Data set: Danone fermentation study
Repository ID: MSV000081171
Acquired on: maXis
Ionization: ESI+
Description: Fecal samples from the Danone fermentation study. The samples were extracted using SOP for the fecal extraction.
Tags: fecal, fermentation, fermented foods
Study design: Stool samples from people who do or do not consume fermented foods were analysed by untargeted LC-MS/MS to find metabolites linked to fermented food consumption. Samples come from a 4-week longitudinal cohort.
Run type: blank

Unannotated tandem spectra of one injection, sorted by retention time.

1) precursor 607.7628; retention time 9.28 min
strong (>30%): 605.4230 604.4144 215.1466 605.3864 200.9523 226.9461 81.0322 337.1036 186.1253 291.2097 216.9229 252.8763 325.2169 320.2381 562.8477 518.7439 530.3380 90.9744 285.8053 602.0781

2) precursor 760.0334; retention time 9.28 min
strong (>30%): 756.4871 756.9962 757.5005 226.9509 740.0063
medium (5-30%): 352.8037 758.0192 739.5104 557.7573 740.5148 488.8730 218.9171 285.8146 90.9770 242.8558 337.1026 758.4974 184.8889 420.8893 756.1448 741.0219 217.0768 589.9832 628.9535 733.9776 485.2986 748.8289 757.3615 423.2621 624.8649 200.8999 485.3277 215.1411 354.9010 622.9928

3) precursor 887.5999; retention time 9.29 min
strong (>30%): 887.6006 226.9517
medium (5-30%): 216.9210 87.0431 117.0897 885.6552 175.1301 379.9070 547.8196 302.2173 659.7538 430.9218 101.0956 129.9880 862.2796 311.6989 428.9503 118.9722 864.5823 843.3116 113.0547 346.7846 456.9382 821.8719 884.9384 885.7732 473.2916 243.9385 582.7823 749.8035 846.5912 852.1031 865.6143 886.0017 749.4927 885.8646

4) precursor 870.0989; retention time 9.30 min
strong (>30%): 850.0723 870.1049 849.5707 226.9515 850.5811 87.0441 430.9125 867.5737
medium (5-30%): 158.9646 498.9013 868.5667 362.9236 429.2923 634.8680 867.0340 566.8836 294.9472 785.5233 821.0701 827.0821 832.5222 843.2012 667.5316 866.1006 204.1321 792.0052 498.9399 602.3912 716.3464 850.2591 855.6449

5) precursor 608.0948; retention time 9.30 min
strong (>30%): 226.9482 200.9516 247.8261 602.4186 604.4164 605.3930 336.9318 605.4270 588.4012 442.9305 337.1018 267.1746 253.7411
medium (5-30%): 216.9273 135.0073 429.2924 583.0274 294.9347 545.0070

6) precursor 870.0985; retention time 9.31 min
strong (>30%): 226.9505 850.0766 849.5829 870.0959 850.5803 87.0435
medium (5-30%): 362.9245 821.0459 115.0780 821.8590 184.8885 852.0666 566.8825 158.9641 820.5398 866.5879 867.5508 765.5234 866.0715 313.1969 498.9026 211.0894 827.5895 255.1605 415.2566 589.3678 430.9077 530.8337 867.6521 413.2918 203.1269 480.2958 849.4792 851.1130 298.9557 826.5798

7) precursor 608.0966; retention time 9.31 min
strong (>30%): 117.0943 605.4380 200.9525 336.9223 226.9542 158.9650 81.0304 324.2880 186.1244 244.1640 602.0903 355.9002 302.2112 604.4138 605.9429

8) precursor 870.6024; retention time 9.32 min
strong (>30%): 226.9504 850.0803 849.5796 870.6043 87.0450 850.5673
medium (5-30%): 820.5633 821.0585 158.9636 294.9370 566.8900 867.6206 362.9260 430.9110 822.0559 851.0839 867.5622 849.7623 865.6622 826.5790 851.5872 646.4279 198.0913 821.5588 399.2385 561.3640 663.9899 827.0593 299.1290 316.2029 509.3211 792.5294 365.0256 744.1074 748.5710 164.9992

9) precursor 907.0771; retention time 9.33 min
strong (>30%): 903.1293 903.6335 902.6227 904.1302
medium (5-30%): 873.0834 872.5770 226.9519 904.6327 873.5846 874.0833
weak (<5%): 362.9277 352.8004

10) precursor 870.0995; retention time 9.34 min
strong (>30%): 850.0730 849.5773 870.1026 226.9524 850.5765 87.0443
medium (5-30%): 566.8817 158.9604 820.5648 362.9273 827.0646 826.5696 203.1302 430.9192 821.5690 261.1622 430.8687 867.5538 313.1953 821.0384 299.1445 545.3610 867.6182 851.0783 792.0402 399.2294 866.5836 851.5574 618.8812 800.0397

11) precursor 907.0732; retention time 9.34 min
strong (>30%): 903.1289 903.6292 902.6251 872.5762
medium (5-30%): 904.1314 873.0828 226.9494 873.5827 904.6218 874.0795
weak (<5%): 430.9152 903.4753

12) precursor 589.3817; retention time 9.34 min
strong (>30%): 587.5462 589.3806
medium (5-30%): 158.9628 184.8898 226.9513 90.9765 252.8801 227.9614 352.8997 218.9281 320.8629 515.3333 139.0731 217.9257 352.7529 450.9527 550.1838 584.4962 273.9760 365.1402 559.8685 560.5923
weak (<5%): 182.1266 185.8891 532.8597 561.3414 349.2047 352.8132 388.8567 522.9233

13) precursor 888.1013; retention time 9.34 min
strong (>30%): 888.1072 226.9506 886.5935
medium (5-30%): 158.9600 875.4045 117.0910 175.1308 420.8810 448.8999 885.1063 885.6065 216.9207 200.9581 621.5714 90.9687 218.9231 243.1572 651.3677 371.7464 184.8836 242.8683 340.7375 302.2096 806.5900 388.8537 396.8253 884.1165 884.6013 291.2182 869.8699 417.0117 131.0344 244.1400 650.9766 864.2850 842.2395

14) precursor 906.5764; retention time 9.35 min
strong (>30%): 903.1232 902.6227 903.6267
medium (5-30%): 904.1295 872.5684 873.5814 873.0828 226.9501 904.6313 902.1082 566.8782
weak (<5%): 430.9105

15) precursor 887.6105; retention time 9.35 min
strong (>30%): 887.6008 226.9510
medium (5-30%): 885.6230 862.2943 864.1092 227.1376 158.9669 884.5250 216.9221 488.8584 352.7991 850.6327 515.8660 514.7259 583.9149 879.0273 252.8738 284.8161 186.1241 251.9606 430.9081 519.2407 568.6609 614.8769 842.2610 861.5753 230.9808 536.8030 854.7543 312.9919 352.8865 525.2383 657.9427 841.5911 420.7874
weak (<5%): 613.8135

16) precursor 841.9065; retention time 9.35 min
strong (>30%): 841.9168 226.9511
medium (5-30%): 158.9640 566.8873 87.0438 821.0539 820.5314 839.9426 840.2612 289.8299 200.9518 838.7552 756.4813 815.5309 839.5314
weak (<5%): 447.3024 467.3149 764.8668 797.5505 838.3481 416.5071 702.8713 705.4785 757.5355 836.9935 839.0352 505.3264 653.6060 758.5158 161.0147 303.1623 430.9055 838.6077

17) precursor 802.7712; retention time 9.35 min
strong (>30%): 226.9502 158.9636
medium (5-30%): 498.8999 320.8611 783.2138 430.9134 362.9337 294.9406 362.9067 634.9161 530.8239 693.9051 800.5456 447.9038 462.7962 801.0216 265.9523 482.7686 566.9079 783.5484 799.9781 800.1312 566.8805 189.7772 243.0905 284.9682 308.2756 287.1916 782.8754 369.7422 392.8935 748.7698 581.9772 783.5287 800.6152 801.1371

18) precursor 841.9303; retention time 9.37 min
strong (>30%): 841.9185 226.9493
medium (5-30%): 821.0488 566.8889 430.9174 821.4882 821.5541 704.4814 532.3327 792.0397 90.9762 839.2385 837.5176 229.1399 227.9564 338.9977
weak (<5%): 285.8139 115.0779 820.5548 362.9142 200.9510 756.9966 158.9650 243.9423 87.0443 216.9243 447.3182 808.0441 404.9119 498.8994 821.1395 119.0943 336.9342 338.9497 822.8940

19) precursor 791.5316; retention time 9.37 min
strong (>30%): 791.5297 226.9526
medium (5-30%): 216.9203 218.9284 788.5420 284.9037 554.7827 789.0482 789.5430 756.5027 745.2294 774.3253 583.8689 420.8881 320.8652 420.7869 253.1914 765.8740 165.0199 768.5237 488.8694 726.1542 757.5045 774.1221 447.8972 769.5373 90.9776 216.9854 744.8307 99.0772 321.8577 757.9998 158.9271 702.4888 762.8350 770.0280

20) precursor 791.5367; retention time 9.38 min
strong (>30%): 791.5402 226.9533
medium (5-30%): 420.8816 216.9227 90.9773 769.0309 789.5508 252.8764 352.8951 388.8527 456.8357 206.8988 87.0452 243.9439 488.8678 607.0211 756.9917 789.4111 768.5167 362.9282 313.2101 488.7976 763.9863 302.8277 753.2632 756.5204 788.5082 411.5052 747.4894 788.0480 174.9474 590.9827 756.0237 324.9866 352.8004 466.3479

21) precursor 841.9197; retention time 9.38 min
strong (>30%): 841.9191
medium (5-30%): 226.9486 840.2723 362.9353 430.9156 285.8130 820.5615 839.9322 369.2003 184.8891 612.4191 838.8941 90.9753 336.9018 806.5505 359.1988 649.4152 821.5597 115.0804 341.1942
weak (<5%): 490.8665 99.0566 351.2370 472.9113 267.8445 87.0416 294.9409 372.2489 840.0885 345.2303 820.9125 834.3853 824.0905 798.5070 820.7231

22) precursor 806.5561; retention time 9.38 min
strong (>30%): 806.5563 226.9517
medium (5-30%): 803.5684 430.9073 158.9667 803.2170 362.9233 804.0906 782.8755 802.8882 200.9536 327.0580 783.1920 498.8875 802.5811 227.9557 735.4630 804.5946 634.8691 253.1501 213.1097 411.2787 756.0148 763.8305 764.1829 785.5467 90.9775 584.5288 637.9453 661.4666 764.5261 796.0731 435.0913 609.7993 313.1978
weak (<5%): 737.4739

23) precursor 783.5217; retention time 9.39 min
strong (>30%): 158.9624 780.5084 781.8817 764.2106 765.5230 781.2064 763.5192 226.9498 764.0280 195.1479 227.9501 779.5119 243.9418 713.9679 764.5363 290.9369 461.9213 763.8487 736.8605 284.8123 477.5011 651.8732 383.2566
medium (5-30%): 781.5565 140.9720 445.8979 746.2841 148.9432

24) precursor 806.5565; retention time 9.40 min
strong (>30%): 806.5569 226.9486
medium (5-30%): 90.9779 802.5341 87.0449 265.9570 362.9271 430.9174 782.8600 99.0820 783.5057 803.2006 315.1877 498.8990
weak (<5%): 804.4994 298.9613 296.9119 804.5659 728.0140 421.9453 773.9247 552.0994 434.9482 537.2978 470.0041 782.2908 461.2729 206.1365 802.1959 326.8116 589.9353 734.9431 787.0215 302.9658 346.7782 604.8638

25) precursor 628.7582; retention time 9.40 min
strong (>30%): 628.7595 226.9535
medium (5-30%): 158.9650 90.9774 626.4102 625.6274 609.7546 200.9567 217.1443 626.3652 610.4064 326.7624 274.1916 609.7155 254.8884 466.3210 626.8893 494.9586 400.2604 596.3610 624.2424 266.3000 353.9148 360.2515 81.0313 184.8857 459.7965 338.1374 421.8791 608.7334 80.9486 200.1282 457.3268 571.0724

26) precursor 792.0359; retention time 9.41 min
strong (>30%): 792.0364
medium (5-30%): 768.5261 789.0576 226.9524 789.5533 790.0619 769.0357
weak (<5%): 157.1228 158.9630 788.8949 488.7766 739.5074 216.9216 747.4888 362.9203 788.9371 756.5001 184.8920 90.9735 515.8969 740.0132 556.0388 631.4603 286.9031 486.7838 488.8621 765.8837 788.1887 329.2476 747.4393 80.9447 757.5227 788.1594 198.9788 206.1460 320.8560

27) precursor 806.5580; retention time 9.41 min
strong (>30%): 806.5608 226.9506
medium (5-30%): 158.9620 783.8808 362.9256 430.9167 783.1896 804.5723 803.1559 294.9422 184.8880 498.8884 802.5469
weak (<5%): 216.9241 802.8855 380.7604 784.2073 795.1291 753.4728 796.0513 641.1156 518.9397 802.9316 243.1633 690.4627 795.5312 376.8714 481.3460 184.8706 268.9611 437.1536 148.9312 764.1773 799.4724 571.7214 668.9905

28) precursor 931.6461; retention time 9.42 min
strong (>30%): 931.6374 226.9534
medium (5-30%): 158.9622 902.6039 624.8588 184.8916 284.8180 702.5116 252.8840 524.8373 90.9759 218.9208 298.9513 320.8693 216.9219 352.8084 362.9219 294.9476 697.2598 894.4047 556.8427 901.5848 590.3643 842.2732 844.0578 479.9656 626.8513 929.6710 373.2254 247.1577 863.5442 927.1400 928.6871 256.9615 760.8386 927.6350

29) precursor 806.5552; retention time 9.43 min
strong (>30%): 806.5599 226.9524
medium (5-30%): 158.9648 362.9270 803.2051 783.1873 498.8993 804.0795 804.5683 804.5961
weak (<5%): 782.8662 264.1809 430.9286 200.9508 227.9563 683.4567 783.5223 500.9082 803.5638 545.3707 216.9241 301.2169 695.7084 744.1713 802.5366 783.8918 789.5907 802.6733 787.0267 803.1453 186.1281 505.8565 674.8615 717.6351 722.9811 729.0168

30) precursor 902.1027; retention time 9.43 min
strong (>30%): 902.1008
medium (5-30%): 226.9506 430.9189 879.1064 899.6213 872.5749 362.9260 900.1267 158.9653 899.9445 566.8918 899.2858 87.0421 879.5975 898.9470 878.5956 841.9213 899.1310
weak (<5%): 842.5792 498.8908 219.9295 873.0734 851.5828 880.6238 849.5591 850.0503 702.8486 842.1713 498.9230 587.5195 856.7900 872.3559 881.2868 882.2941 900.2679 148.9646

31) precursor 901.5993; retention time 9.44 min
strong (>30%): 901.5998
medium (5-30%): 899.6124 226.9508 899.1156 879.0948 878.5884 899.2698 430.9108 879.6012
weak (<5%): 498.9032 216.9167 87.0452 873.0889 850.0638 880.6140 90.9738 841.9188 252.8787 362.9288 566.8906 117.0921 872.5772 129.9871 898.9539 313.2025 200.9483 899.9535 560.8708 899.5452 841.6448 880.3062 566.8264 634.8890 158.9610 872.5150 815.5204

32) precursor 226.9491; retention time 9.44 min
strong (>30%): 90.9762 158.9625

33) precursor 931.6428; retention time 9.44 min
strong (>30%): 931.6451
medium (5-30%): 226.9525 902.0983 901.6041 929.6379 216.9226 184.8902 158.9652 903.0969 902.6298
weak (<5%): 696.9667 927.6271 363.9451 844.1042 354.6938 252.8745 524.8258 420.8944 624.8467 430.9133 561.3743 844.5554 284.8136 352.8930 362.9209 911.6279 928.0558 661.4927 327.9107 117.0840 265.9619 273.1887 336.8098 844.0619 895.1130 793.8277

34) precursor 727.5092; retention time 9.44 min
strong (>30%): 226.9484 685.4230 725.5166 725.8236 420.8872 686.4370 725.1567 158.9634 724.8137 362.9185 352.8011 252.8733 707.2226 723.9915 588.5734 524.8178 216.9192 725.0016
medium (5-30%): 333.1978 388.8483 656.7449 573.3793 629.0767 709.4861 287.0380 724.3241 561.3304 685.4855 235.1957 670.9809 310.2949 330.8997 408.2757 662.4427 674.3763 709.9760

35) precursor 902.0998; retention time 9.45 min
strong (>30%): 902.1000
medium (5-30%): 899.1210 878.5935 899.6236 226.9505 900.1143 87.0428 430.9161
weak (<5%): 879.0889 879.6008 158.9617 362.9235 498.8962 899.9544 898.9371 880.1014 899.2651 634.8923 841.9249 850.5659 566.8878 880.6273 899.8635 820.5702 878.4897 899.4018 880.9330 692.9691 872.5728 203.1253 879.0087 533.3277 849.5564 411.9561 422.8886 530.8303

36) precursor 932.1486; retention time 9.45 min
strong (>30%): 932.1465
medium (5-30%): 226.9506 901.5969 930.6315 902.1122 929.1671 902.5903 929.6744 430.9191 930.1667 903.1075 352.8999 158.9621
weak (<5%): 352.7984 928.6077 362.9213 117.0907 929.9486 805.5782 650.2000 905.6310 929.8853 898.9504 922.7255 228.8115 314.8405 894.6044 446.2864 878.5853 926.5220 624.8423 132.9944 820.7856 421.2390 882.5830 902.6552

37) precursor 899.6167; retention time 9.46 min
strong (>30%): 879.0961 226.9500 878.5920 879.5993 899.6210 87.0441
medium (5-30%): 158.9628 880.1031 849.5745 880.6043 203.1228 850.0749 430.9153 841.5801 844.5507 498.8984 184.8881 255.1624 362.9246 881.9360 850.5815 880.2545 896.0197 420.8834 612.7700 294.9365 365.1249 693.7579 313.2037 855.5821 873.5942 896.6893

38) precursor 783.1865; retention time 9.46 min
strong (>30%): 783.1884 226.9523
medium (5-30%): 781.2018 763.5182 447.9051 698.4465 158.9638 700.5032 87.0444 261.1643 781.5095 749.0186 779.4971 758.2576 764.9970 175.1465 186.1298 765.5281 217.1058 235.1662 389.2704 548.8303 781.6205 342.7598 767.8218 218.9250 320.9974 764.2028 208.9481 763.2794 780.2260

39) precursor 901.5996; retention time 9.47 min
strong (>30%): 901.5994
medium (5-30%): 899.1234 226.9509 899.6221 879.0994 878.5885
weak (<5%): 430.9169 879.5934 87.0451 899.2681 880.1027 849.5827 158.9624 566.8804 899.9430 362.9240 498.9011 873.0825 880.9360 261.1648 200.1270 850.0748 898.9308 870.1033 842.2808 815.0369 399.2416 255.1549 855.6038 269.7582 496.9823 233.1727 880.6348 899.8316 294.9345 872.5928

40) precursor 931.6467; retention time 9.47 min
strong (>30%): 931.6475
medium (5-30%): 901.6008 902.0987 226.9497 902.6058 929.1790
weak (<5%): 908.1343 929.6533 158.9639 215.1468 878.6019 844.5808 903.1014 430.8861 488.8572 87.0421 184.9797 415.1673 930.0445 320.8654 844.0555 284.8092 326.9118 175.1288 180.9610 389.4450 609.7639 720.4892 903.5878 218.9133 849.5857 343.2063 163.0351 184.8868 515.8942 624.8562
